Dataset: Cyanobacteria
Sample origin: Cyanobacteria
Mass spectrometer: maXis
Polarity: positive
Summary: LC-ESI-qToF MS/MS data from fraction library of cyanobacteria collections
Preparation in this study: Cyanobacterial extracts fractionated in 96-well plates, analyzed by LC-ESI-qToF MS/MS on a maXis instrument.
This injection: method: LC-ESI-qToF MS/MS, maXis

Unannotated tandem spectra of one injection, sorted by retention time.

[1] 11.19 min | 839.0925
mz,I
714.8937,5
703.9481,9
702.9435,23
671.5752,6
634.9931,10
598.5345,5
596.8655,6
569.1328,5
568.9589,7
566.9548,25
498.9535,10
465.2967,7
442.3508,7
441.3610,5
430.9619,11
363.9651,6
362.9644,20
308.9690,6
294.9689,6
265.9911,6
227.9782,8
226.9761,100
200.9742,6
179.0850,6
175.1382,7
173.1106,6
158.9817,10
126.0872,7

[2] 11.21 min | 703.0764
mz,I
701.4902,7
669.5412,5
663.5264,4
645.4360,5
639.3954,4
635.9474,6
634.9592,4
569.4505,6
567.9557,6
566.9467,29
515.3513,4
500.9461,4
499.9616,6
498.9581,22
458.3661,4
441.3384,5
431.9651,15
430.9604,100
362.9656,54
294.9681,7
228.9794,4
227.9757,4
226.9762,43
216.9447,3
158.9802,8
158.8609,4
150.0433,4
146.0883,5

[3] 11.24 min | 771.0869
mz,I
769.5091,9
712.6513,8
703.8588,8
702.8769,8
635.0067,7
634.8734,25
566.8849,19
512.3779,9
500.8987,10
499.9007,10
498.8977,45
446.3306,8
441.2882,13
439.4990,7
430.9125,45
362.9264,34
345.7965,10
298.9195,7
294.9459,10
291.1152,8
235.1267,9
226.9492,100
216.9170,9
180.0561,9
162.9501,10
158.9613,25
135.9670,7
47.8979,8

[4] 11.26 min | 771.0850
mz,I
768.4010,10
702.8613,12
699.4525,11
635.8839,11
634.8729,34
632.8881,15
623.8329,13
567.8844,13
566.8864,41
500.9493,9
500.8926,13
498.9011,57
437.1954,9
430.9145,58
380.1919,9
378.8968,9
362.9203,35
357.2000,9
341.8593,12
230.0762,9
228.9504,9
227.9543,16
226.9772,10
226.9486,100
205.0797,9
176.9347,9
159.9692,9
158.9616,50

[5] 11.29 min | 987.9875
mz,I
985.6396,4
879.5051,4
770.8779,5
753.7880,5
713.2720,4
650.8412,5
634.8801,5
607.2772,4
571.3896,5
570.3823,30
569.5063,4
569.3814,44
544.7367,5
457.2558,8
443.2974,10
442.2982,26
441.2963,100
439.5025,12
438.5086,17
362.9185,7
344.8702,5
316.1582,4
315.1528,5
297.6872,4
244.9332,5
226.9493,17
159.9694,4
158.9614,6

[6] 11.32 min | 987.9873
mz,I
985.6960,5
854.8220,4
839.8632,3
787.8378,4
647.3094,3
624.2535,4
572.4507,3
571.3845,3
570.3820,23
569.3783,61
566.8827,4
457.2557,4
443.3001,7
442.2986,30
441.2960,100
439.4991,8
438.4964,9
430.9053,3
379.9281,3
378.8909,3
360.0494,3
345.1202,3
329.2274,3
316.1547,3
315.0609,3
301.2265,3
226.9488,13
107.9149,3

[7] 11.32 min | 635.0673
mz,I
633.4304,13
631.4261,8
600.3367,8
571.3853,17
570.3851,37
569.3783,100
569.0054,7
566.8997,10
553.3058,7
494.1980,11
457.2603,11
432.9173,11
431.9055,8
430.9150,73
367.1310,9
362.9225,79
355.3330,10
294.8973,8
283.1601,8
237.1487,9
228.9516,9
227.9679,9
227.9468,8
226.9497,92
221.1383,8
181.1584,7
158.9620,38
90.9784,8

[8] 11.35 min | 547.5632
mz,I
545.5424,4
511.8153,5
482.5204,6
441.2912,4
435.2648,5
419.3125,4
411.1123,6
324.1475,5
323.1470,20
310.8847,4
307.1436,11
306.1364,19
305.1830,9
305.1365,100
305.0831,4
304.8850,5
248.0473,4
230.9191,5
226.9448,4
195.0141,5
194.0092,14
193.0108,79
192.2113,6
158.9608,5
149.0600,5
137.0251,5
135.0774,5
113.1308,5

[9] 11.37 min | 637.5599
mz,I
635.6952,3
635.5178,4
574.5165,3
573.3900,3
571.3810,11
570.3813,29
569.3780,100
569.3141,3
566.8995,4
498.8971,5
458.2553,3
457.2485,6
432.9238,4
430.9107,8
384.3908,5
371.7905,3
362.9225,16
336.3582,3
302.2360,4
300.7880,3
294.9323,6
284.2529,4
226.9490,20
207.0969,4
159.9693,4
158.9591,16
90.9728,3
63.9598,5

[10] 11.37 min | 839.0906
mz,I
837.5572,9
774.3269,9
771.8408,10
770.8547,16
703.8584,8
702.8602,16
634.8755,28
570.3767,14
569.3804,11
566.8853,34
498.9100,15
442.8442,7
441.2997,8
430.9889,8
430.9099,33
420.8753,10
362.9232,20
338.2773,8
303.1432,7
298.8925,8
295.9456,8
294.9398,32
293.1364,10
228.9559,9
226.9485,100
219.1568,7
158.9621,39
158.8581,8

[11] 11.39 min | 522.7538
mz,I
520.5815,100
493.5527,26
457.0334,25
455.2990,25
441.2753,27
423.2800,27
422.2201,26
405.8476,26
332.8380,28
320.8565,69
318.9337,29
284.3002,31
283.2574,32
277.9366,27
271.3138,40
270.3172,69
254.2823,30
253.8743,29
252.8719,21
226.9445,33
184.8875,29

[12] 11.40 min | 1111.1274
mz,I
1042.8105,3
983.6921,3
974.8146,3
962.2988,3
907.8285,3
838.8421,4
728.4832,3
666.8134,5
588.3842,3
585.3538,5
571.3936,3
570.3796,33
569.3787,100
566.8905,12
498.8951,6
457.2526,9
437.1876,3
434.4329,3
431.9085,4
430.9113,15
383.7515,3
346.1825,3
311.2995,4
305.1671,3
294.9280,3
226.9499,15
217.1228,3
158.9636,4
